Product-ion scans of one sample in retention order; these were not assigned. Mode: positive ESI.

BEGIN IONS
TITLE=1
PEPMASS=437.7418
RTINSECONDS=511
207.104 3
210.128 8
211.134 100
212.137 18
213.141 3
234.092 6
235.097 51
236.101 12
237.112 7
380.153 3
END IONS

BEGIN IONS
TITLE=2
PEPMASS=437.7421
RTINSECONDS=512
207.102 3
210.129 8
211.134 100
212.137 14
234.094 4
235.096 49
236.104 12
237.112 3
380.152 2
END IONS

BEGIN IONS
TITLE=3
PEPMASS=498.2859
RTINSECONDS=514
192.104 25
193.105 5
210.127 14
211.133 100
212.138 16
328.188 11
329.194 6
335.216 6
438.266 31
439.274 8
END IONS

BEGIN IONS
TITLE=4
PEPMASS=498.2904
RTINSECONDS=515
134.025 5
195.101 5
197.120 16
210.129 9
211.135 100
211.199 5
212.133 6
335.213 25
438.266 21
498.293 7
END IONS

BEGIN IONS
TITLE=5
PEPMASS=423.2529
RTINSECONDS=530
170.994 16
173.011 22
174.990 100
177.005 17
181.054 15
185.012 15
189.005 52
191.004 20
199.027 15
203.021 20
END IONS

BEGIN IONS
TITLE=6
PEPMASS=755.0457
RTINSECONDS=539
117.092 100
175.133 56
211.135 31
233.173 46
251.189 20
291.212 26
447.290 24
563.378 42
621.418 25
679.472 25
END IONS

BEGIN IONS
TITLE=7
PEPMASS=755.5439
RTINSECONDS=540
108.087 42
115.076 56
117.090 69
175.132 100
211.133 49
233.175 39
389.250 58
447.297 56
505.331 69
679.468 37
END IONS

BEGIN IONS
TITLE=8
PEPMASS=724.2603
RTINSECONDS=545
211.133 6
338.150 4
415.110 6
667.188 7
683.234 100
684.240 32
685.238 43
685.589 4
686.238 12
687.227 4
END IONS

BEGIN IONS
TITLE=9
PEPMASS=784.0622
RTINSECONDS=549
115.075 81
117.092 100
175.133 34
233.178 37
389.266 41
447.291 66
505.339 41
563.370 49
621.422 62
679.452 62
END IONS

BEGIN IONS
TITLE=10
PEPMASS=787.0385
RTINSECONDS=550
175.135 9
186.128 9
291.219 10
389.250 15
447.299 11
505.343 18
612.913 10
621.417 17
679.467 12
787.044 100
END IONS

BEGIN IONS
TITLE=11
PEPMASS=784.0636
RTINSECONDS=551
117.090 100
157.120 85
175.131 54
233.173 92
447.289 44
487.317 45
505.332 73
563.377 67
621.413 48
679.460 45
END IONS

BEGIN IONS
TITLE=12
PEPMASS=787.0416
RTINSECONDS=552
175.133 11
389.246 28
448.289 6
505.340 20
563.372 17
580.681 7
621.414 8
641.444 7
737.499 7
787.043 100
END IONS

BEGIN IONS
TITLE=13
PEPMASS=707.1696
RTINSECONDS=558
117.095 7
225.055 13
300.061 11
301.055 9
357.066 19
360.027 13
361.029 10
371.104 10
431.087 19
707.172 100
END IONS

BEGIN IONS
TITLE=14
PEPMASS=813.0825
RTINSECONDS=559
117.091 46
175.133 76
233.175 98
313.201 53
389.254 46
447.294 81
503.318 50
505.335 89
563.378 100
679.470 92
END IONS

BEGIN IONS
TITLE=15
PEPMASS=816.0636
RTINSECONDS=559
115.076 16
117.091 13
157.123 24
371.245 14
447.294 17
505.332 15
563.368 17
621.423 13
737.508 20
816.058 100
END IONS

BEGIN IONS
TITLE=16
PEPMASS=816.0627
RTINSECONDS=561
117.092 20
175.132 24
284.812 14
389.251 23
447.298 16
563.379 24
621.424 22
737.508 30
795.547 14
816.065 100
END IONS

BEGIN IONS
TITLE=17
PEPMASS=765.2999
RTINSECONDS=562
175.132 79
233.175 58
389.251 82
447.291 100
473.981 59
505.339 77
525.348 74
563.382 76
612.413 72
737.500 55
END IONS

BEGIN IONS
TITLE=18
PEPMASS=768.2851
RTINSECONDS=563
117.093 38
233.176 30
409.263 30
467.308 30
505.335 34
554.369 34
563.380 31
583.393 30
737.510 33
768.278 100
END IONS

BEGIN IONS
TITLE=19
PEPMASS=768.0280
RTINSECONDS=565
175.132 52
233.172 32
467.311 32
554.371 40
612.411 35
621.421 30
641.432 30
699.479 31
737.505 37
768.027 100
END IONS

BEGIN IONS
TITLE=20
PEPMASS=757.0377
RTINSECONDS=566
117.091 80
157.121 35
175.132 100
233.176 81
291.220 25
505.332 28
621.416 27
679.452 24
680.466 27
737.502 30
END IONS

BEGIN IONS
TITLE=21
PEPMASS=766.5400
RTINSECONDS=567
117.091 100
233.173 72
380.247 66
438.290 87
447.296 67
467.314 66
496.325 63
505.336 82
679.463 58
737.504 68
END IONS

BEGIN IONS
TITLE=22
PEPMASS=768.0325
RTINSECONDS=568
117.091 40
438.288 43
447.296 41
525.351 44
554.371 62
563.374 41
583.396 43
679.465 42
737.507 58
768.033 100
END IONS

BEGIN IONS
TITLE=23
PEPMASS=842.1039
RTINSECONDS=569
117.090 59
175.131 65
233.177 84
331.210 70
447.293 66
505.335 100
563.378 62
621.423 71
679.462 73
737.505 48
END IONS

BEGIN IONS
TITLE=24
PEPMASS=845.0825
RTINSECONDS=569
186.122 7
233.175 11
447.293 24
505.334 19
563.380 17
621.418 12
679.452 11
737.511 12
795.540 11
845.083 100
END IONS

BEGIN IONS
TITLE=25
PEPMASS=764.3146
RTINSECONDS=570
117.091 91
175.133 100
233.177 97
409.265 94
438.289 75
447.297 81
563.377 87
621.422 83
679.465 71
737.508 71
END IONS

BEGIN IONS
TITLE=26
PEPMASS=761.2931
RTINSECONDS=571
117.092 82
175.133 100
233.173 82
291.212 56
447.294 81
496.328 51
505.337 66
621.422 80
679.467 69
737.503 71
END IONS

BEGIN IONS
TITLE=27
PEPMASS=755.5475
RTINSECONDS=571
99.081 24
115.075 38
117.090 64
157.121 35
166.128 17
175.133 100
233.176 63
389.248 23
447.294 17
505.334 16
END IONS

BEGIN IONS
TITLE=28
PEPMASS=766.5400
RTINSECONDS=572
117.090 91
175.133 100
233.174 77
389.254 100
438.286 96
447.295 90
505.336 95
554.372 99
563.376 82
583.392 85
END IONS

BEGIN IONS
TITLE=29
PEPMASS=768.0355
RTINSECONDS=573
175.132 27
233.176 34
438.290 27
505.336 34
554.370 29
583.395 34
641.430 28
679.463 33
737.505 31
768.032 100
END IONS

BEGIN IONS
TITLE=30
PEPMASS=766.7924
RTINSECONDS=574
175.135 100
233.174 84
438.289 89
447.295 91
467.308 76
496.333 81
554.378 67
612.413 78
679.463 89
737.507 68
END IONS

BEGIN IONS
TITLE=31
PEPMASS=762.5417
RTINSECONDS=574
117.092 86
175.135 100
233.177 79
409.268 55
447.295 77
505.338 69
563.378 69
612.414 60
621.422 61
737.505 64
END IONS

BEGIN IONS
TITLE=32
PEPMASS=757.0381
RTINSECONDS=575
117.091 91
157.123 28
175.132 100
233.177 44
389.249 30
447.295 35
563.386 26
621.415 26
679.466 36
737.508 29
END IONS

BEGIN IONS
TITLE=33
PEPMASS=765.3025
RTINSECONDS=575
117.091 100
389.250 65
447.291 65
496.330 67
505.337 68
563.376 72
583.393 72
612.413 70
679.465 86
737.504 96
END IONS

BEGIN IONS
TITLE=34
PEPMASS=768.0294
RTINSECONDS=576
175.133 51
389.253 37
447.295 36
467.310 42
496.336 36
505.332 33
583.390 33
612.417 35
737.503 43
768.026 100
END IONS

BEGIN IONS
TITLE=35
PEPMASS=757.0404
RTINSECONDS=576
115.076 37
117.091 79
157.124 24
175.133 72
233.174 100
447.294 20
505.336 40
563.381 30
621.422 30
679.463 33
END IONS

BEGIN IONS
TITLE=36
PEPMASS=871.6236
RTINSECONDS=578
117.092 93
175.133 64
447.296 90
505.332 60
563.382 69
621.422 60
679.450 58
737.511 100
795.553 96
853.590 67
END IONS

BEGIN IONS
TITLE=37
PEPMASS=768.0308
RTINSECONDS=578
117.092 37
447.293 38
467.312 40
496.332 41
505.336 48
612.913 39
670.455 35
679.463 40
737.505 36
768.032 100
END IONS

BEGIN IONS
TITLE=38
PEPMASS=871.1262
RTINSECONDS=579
117.092 63
175.134 70
233.174 97
291.215 63
389.249 72
447.293 87
505.335 70
563.384 77
679.465 69
737.504 100
END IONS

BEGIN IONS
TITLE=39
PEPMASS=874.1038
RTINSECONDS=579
117.091 9
175.136 10
291.220 7
447.297 15
505.335 12
563.385 10
621.412 12
679.466 14
680.466 9
874.106 100
END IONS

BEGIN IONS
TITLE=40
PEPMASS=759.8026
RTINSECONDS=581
117.091 98
175.132 100
233.176 94
389.253 57
447.294 95
505.334 86
563.380 74
621.424 60
679.463 79
737.506 54
END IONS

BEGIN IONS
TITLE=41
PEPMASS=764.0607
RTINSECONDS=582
117.091 85
175.132 86
233.175 78
496.330 100
505.337 86
554.373 80
563.378 87
583.396 79
679.464 99
737.504 94
END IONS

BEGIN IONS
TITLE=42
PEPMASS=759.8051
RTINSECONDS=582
115.075 51
117.090 94
175.133 99
233.174 100
447.295 66
505.340 84
563.376 55
621.418 65
679.458 46
737.508 47
END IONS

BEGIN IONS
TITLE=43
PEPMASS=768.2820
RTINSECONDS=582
175.134 45
409.268 40
438.289 45
467.311 49
496.328 43
525.351 43
554.374 55
583.394 48
737.503 50
768.281 100
END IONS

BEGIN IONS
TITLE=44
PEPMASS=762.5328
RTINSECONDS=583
117.091 99
175.133 85
233.174 97
389.251 55
447.293 86
505.334 81
563.377 70
621.419 83
679.464 100
737.508 81
END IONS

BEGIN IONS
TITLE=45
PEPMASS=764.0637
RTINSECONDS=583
117.091 91
175.133 87
233.175 93
447.297 79
467.310 74
505.337 100
525.353 78
554.375 77
621.420 77
737.506 77
END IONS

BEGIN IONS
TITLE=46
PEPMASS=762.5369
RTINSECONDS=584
117.091 100
175.134 98
233.176 93
447.293 94
505.338 73
525.351 65
563.379 98
621.421 77
679.460 72
737.505 77
END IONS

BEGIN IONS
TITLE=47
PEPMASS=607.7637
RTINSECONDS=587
99.081 54
331.207 76
380.252 47
389.252 53
409.283 46
447.296 100
467.297 49
505.329 71
563.379 98
564.386 64
END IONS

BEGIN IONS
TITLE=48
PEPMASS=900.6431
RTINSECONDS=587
115.075 64
117.091 87
175.135 59
389.256 53
447.295 100
505.332 89
563.380 63
621.423 84
679.462 64
737.508 66
END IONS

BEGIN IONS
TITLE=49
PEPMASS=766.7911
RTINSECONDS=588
389.249 73
438.288 78
447.295 94
496.331 88
505.334 79
525.351 100
583.392 86
612.414 79
679.461 80
737.505 69
END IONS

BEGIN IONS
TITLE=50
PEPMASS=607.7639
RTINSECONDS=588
117.093 20
175.131 22
233.173 34
380.245 52
389.254 36
390.249 28
447.295 100
505.328 58
563.368 39
563.421 26
END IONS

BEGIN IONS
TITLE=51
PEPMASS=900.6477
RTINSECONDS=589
175.134 90
233.175 94
389.252 97
447.294 88
505.337 100
563.372 85
621.422 82
679.452 89
737.496 86
795.547 85
END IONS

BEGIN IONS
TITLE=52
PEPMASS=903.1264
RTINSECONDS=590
117.089 17
157.122 15
175.136 16
233.176 23
447.295 30
563.375 34
621.418 15
679.452 19
737.508 20
903.125 100
END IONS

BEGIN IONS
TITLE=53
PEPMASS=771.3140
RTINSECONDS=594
175.132 13
233.176 15
641.948 10
767.526 38
767.777 100
768.028 86
768.278 95
768.529 31
768.786 18
769.036 11
END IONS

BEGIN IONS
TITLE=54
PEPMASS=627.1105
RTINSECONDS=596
313.201 28
380.747 26
389.251 46
409.270 45
447.295 66
496.336 31
505.342 100
525.355 26
621.425 51
625.050 26
END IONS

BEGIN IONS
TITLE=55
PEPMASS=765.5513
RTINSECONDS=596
117.091 78
438.288 95
447.293 94
467.309 91
496.330 82
505.336 83
525.350 100
554.373 81
583.394 80
737.504 88
END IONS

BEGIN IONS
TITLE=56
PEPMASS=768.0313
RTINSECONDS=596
438.288 36
447.295 41
467.309 42
496.330 37
525.353 47
554.373 40
583.393 36
612.414 36
737.503 38
768.029 100
END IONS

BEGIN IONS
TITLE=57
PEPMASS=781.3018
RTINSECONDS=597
175.133 100
233.176 42
496.330 44
554.376 34
612.410 38
768.021 39
778.538 36
778.790 62
779.038 60
779.278 43
END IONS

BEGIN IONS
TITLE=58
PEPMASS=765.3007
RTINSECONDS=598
175.133 81
438.286 81
447.295 87
505.335 90
525.352 85
554.373 100
583.390 85
612.414 85
621.418 82
737.503 87
END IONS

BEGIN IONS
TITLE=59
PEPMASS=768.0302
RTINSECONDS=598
409.268 39
438.288 36
467.309 39
496.332 37
525.352 39
554.372 37
583.395 38
612.413 37
641.436 42
768.029 100
END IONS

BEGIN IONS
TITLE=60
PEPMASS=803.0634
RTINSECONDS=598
117.092 53
175.132 100
233.174 73
291.215 48
389.255 45
525.353 47
583.895 46
656.433 49
737.515 50
767.781 45
END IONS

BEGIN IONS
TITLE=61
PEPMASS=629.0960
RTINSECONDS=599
175.136 11
331.214 12
409.262 11
438.291 10
447.290 21
496.328 11
505.331 10
564.395 9
621.413 16
629.098 100
END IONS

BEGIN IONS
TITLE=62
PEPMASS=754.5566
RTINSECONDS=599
115.075 47
117.090 85
157.120 39
175.132 100
233.174 77
291.220 28
447.295 26
505.334 28
679.462 23
737.506 36
END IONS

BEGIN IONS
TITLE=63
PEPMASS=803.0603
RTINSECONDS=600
117.092 97
175.132 99
233.175 100
503.323 47
525.353 55
612.412 54
621.421 52
670.463 63
737.503 53
767.514 70
END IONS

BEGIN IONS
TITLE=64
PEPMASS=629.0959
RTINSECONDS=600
351.728 21
389.246 35
409.269 22
447.293 73
496.823 19
503.322 23
505.339 25
563.381 22
621.425 27
629.092 100
END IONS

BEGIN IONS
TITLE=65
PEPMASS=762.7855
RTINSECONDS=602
117.090 79
175.132 100
233.175 95
389.253 74
447.295 81
505.336 96
563.378 88
621.421 87
679.461 81
737.505 86
END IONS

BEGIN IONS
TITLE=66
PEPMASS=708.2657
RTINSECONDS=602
175.131 8
284.815 18
496.578 8
505.334 8
651.207 20
667.239 100
668.246 40
669.238 51
670.240 20
686.258 8
END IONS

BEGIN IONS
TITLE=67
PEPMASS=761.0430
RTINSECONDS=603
117.091 81
175.134 100
233.176 78
447.293 86
467.309 45
505.336 82
563.378 56
621.421 58
679.464 72
737.506 56
END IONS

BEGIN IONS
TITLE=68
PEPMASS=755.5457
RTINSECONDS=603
115.077 29
117.091 48
157.122 42
175.134 100
233.175 60
255.155 23
291.219 23
371.242 25
505.333 26
621.422 28
END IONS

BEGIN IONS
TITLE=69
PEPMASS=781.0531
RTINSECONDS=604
117.091 57
233.176 58
496.330 48
563.375 58
583.393 44
670.460 44
737.503 47
767.782 50
778.783 100
779.039 75
END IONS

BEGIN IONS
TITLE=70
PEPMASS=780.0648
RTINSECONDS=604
117.092 97
233.175 100
438.289 69
447.289 79
467.310 75
525.355 77
563.375 80
583.395 78
670.458 91
737.503 74
END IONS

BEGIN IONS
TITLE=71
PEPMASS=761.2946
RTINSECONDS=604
117.091 89
175.134 100
233.175 77
447.294 80
496.332 42
505.337 84
563.378 68
621.420 69
679.464 62
737.504 58
END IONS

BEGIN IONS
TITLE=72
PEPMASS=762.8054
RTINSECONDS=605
117.091 73
175.133 100
233.177 96
447.294 96
496.331 83
505.336 96
563.378 88
621.420 94
679.462 82
737.508 80
END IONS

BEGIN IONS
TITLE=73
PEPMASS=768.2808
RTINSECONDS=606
409.267 56
438.289 62
447.296 53
467.311 69
496.331 74
505.334 52
554.374 59
583.393 58
737.506 52
768.280 100
END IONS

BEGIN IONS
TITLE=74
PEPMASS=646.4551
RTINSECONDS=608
117.090 35
331.203 49
342.216 33
389.248 71
438.288 59
447.294 79
505.339 88
563.376 79
564.388 36
621.415 100
END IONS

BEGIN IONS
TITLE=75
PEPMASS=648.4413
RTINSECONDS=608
117.090 16
380.252 15
389.254 12
438.789 10
447.310 13
505.341 11
563.384 18
583.383 10
621.414 11
648.445 100
END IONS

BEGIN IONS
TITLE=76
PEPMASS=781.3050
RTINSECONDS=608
117.092 79
175.133 100
233.174 89
496.328 72
505.336 83
525.357 66
563.379 70
737.503 66
767.773 77
779.040 88
END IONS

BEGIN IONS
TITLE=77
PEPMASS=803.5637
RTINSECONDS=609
115.074 46
117.091 71
175.133 100
233.174 56
291.218 43
389.251 44
554.375 46
641.941 45
670.454 46
679.463 46
END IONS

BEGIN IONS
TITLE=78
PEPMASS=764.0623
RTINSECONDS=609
447.293 100
496.330 93
505.336 89
525.353 91
554.374 92
563.379 99
612.415 88
621.420 90
670.455 86
737.502 91
END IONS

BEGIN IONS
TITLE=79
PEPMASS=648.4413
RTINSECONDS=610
313.198 26
380.247 63
409.267 35
438.290 34
447.301 20
496.327 23
505.339 31
619.413 19
621.415 25
648.439 100
END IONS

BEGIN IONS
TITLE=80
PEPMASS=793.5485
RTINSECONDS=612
115.077 46
117.091 47
175.135 60
233.175 85
467.307 51
505.334 70
612.416 52
612.917 52
641.435 50
793.548 100
END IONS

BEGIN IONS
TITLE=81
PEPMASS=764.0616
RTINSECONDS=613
233.176 83
409.268 83
447.293 84
467.311 95
496.332 83
505.336 86
525.352 87
554.373 100
563.377 87
583.394 95
END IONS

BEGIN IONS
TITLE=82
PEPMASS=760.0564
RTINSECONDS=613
117.091 100
175.134 92
233.175 99
291.218 62
389.250 61
447.292 83
505.337 81
563.379 65
679.461 75
737.505 63
END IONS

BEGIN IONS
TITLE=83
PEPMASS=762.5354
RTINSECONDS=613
117.091 64
175.134 61
233.175 100
447.294 86
505.337 80
554.371 58
563.377 67
621.422 67
679.462 65
737.503 69
END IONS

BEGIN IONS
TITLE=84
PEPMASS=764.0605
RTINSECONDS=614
175.133 87
438.289 92
447.293 94
467.311 100
496.331 99
505.335 86
525.352 98
554.371 86
583.393 92
737.503 91
END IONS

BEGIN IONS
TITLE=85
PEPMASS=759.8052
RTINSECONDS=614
115.075 68
117.092 69
175.134 77
233.176 100
447.296 80
467.311 66
505.333 68
525.352 59
621.419 86
679.462 96
END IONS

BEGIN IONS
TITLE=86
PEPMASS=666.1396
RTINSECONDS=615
117.094 46
331.208 64
389.255 75
438.291 69
438.786 58
447.299 100
467.314 52
505.343 52
563.371 59
621.424 63
END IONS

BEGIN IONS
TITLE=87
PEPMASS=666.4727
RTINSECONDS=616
136.065 35
158.965 28
233.174 28
371.241 44
389.250 85
409.769 29
447.295 62
505.337 100
563.379 56
621.422 71
END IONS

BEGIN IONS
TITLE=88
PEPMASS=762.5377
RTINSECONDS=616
117.091 84
175.132 77
233.175 92
447.297 100
505.335 96
525.351 72
563.380 71
621.420 100
679.464 78
737.505 81
END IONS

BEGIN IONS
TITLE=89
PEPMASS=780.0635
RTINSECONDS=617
117.092 86
409.271 74
447.293 100
467.307 81
525.352 81
554.375 87
612.415 73
621.420 90
679.464 85
737.503 76
END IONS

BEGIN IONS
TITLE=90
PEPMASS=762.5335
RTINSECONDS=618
117.091 60
175.133 74
233.176 100
447.296 60
496.333 63
505.337 76
563.378 60
621.418 73
679.462 65
737.504 71
END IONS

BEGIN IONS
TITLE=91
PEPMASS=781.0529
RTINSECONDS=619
117.091 81
175.132 100
233.176 64
447.296 83
467.313 69
496.330 92
505.336 100
563.381 68
621.420 86
679.461 76
END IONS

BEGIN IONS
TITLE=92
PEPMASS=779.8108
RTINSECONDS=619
175.133 73
233.174 79
409.268 63
438.289 86
447.295 100
505.333 84
563.382 72
583.392 75
621.415 71
737.502 77
END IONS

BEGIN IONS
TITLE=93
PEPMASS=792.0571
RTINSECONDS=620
115.076 56
117.090 50
175.133 100
233.176 49
447.293 71
467.313 43
505.337 43
583.388 41
583.894 41
679.462 44
END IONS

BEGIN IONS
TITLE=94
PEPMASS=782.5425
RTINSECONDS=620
117.091 49
447.295 45
496.330 36
525.352 43
554.372 42
554.873 36
583.391 35
612.419 49
737.505 58
782.537 100
END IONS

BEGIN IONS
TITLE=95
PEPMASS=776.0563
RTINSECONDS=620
115.075 42
157.123 36
175.134 100
233.175 59
447.296 50
505.337 39
563.378 41
621.417 49
679.465 47
737.497 38
END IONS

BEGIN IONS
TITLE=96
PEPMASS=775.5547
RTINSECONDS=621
115.075 38
117.091 43
175.133 100
233.176 80
389.252 39
447.293 32
505.338 42
621.416 47
679.466 40
737.504 53
END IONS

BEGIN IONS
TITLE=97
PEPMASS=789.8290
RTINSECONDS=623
117.091 83
175.134 100
233.174 82
389.249 50
409.270 55
447.295 56
505.333 48
554.372 54
605.406 43
737.508 47
END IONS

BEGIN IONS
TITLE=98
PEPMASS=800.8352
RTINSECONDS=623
117.089 44
157.121 37
175.133 54
233.176 100
447.299 33
496.330 33
554.377 41
569.372 48
612.911 40
737.508 34
END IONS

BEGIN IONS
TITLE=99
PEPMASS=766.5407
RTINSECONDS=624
409.269 66
438.287 87
467.311 85
496.332 100
505.336 63
525.353 72
554.374 74
583.394 69
641.435 60
737.504 69
END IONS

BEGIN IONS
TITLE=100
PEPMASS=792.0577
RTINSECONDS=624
115.076 96
117.091 78
175.132 100
233.177 88
525.357 48
563.375 56
583.392 67
583.893 47
605.401 51
612.414 54
END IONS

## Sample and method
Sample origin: Mus musculus
MS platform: impact
Method: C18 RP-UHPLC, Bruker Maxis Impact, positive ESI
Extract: methanol-water (1:1)
Health: healthy
Material: caecum tissue
Study: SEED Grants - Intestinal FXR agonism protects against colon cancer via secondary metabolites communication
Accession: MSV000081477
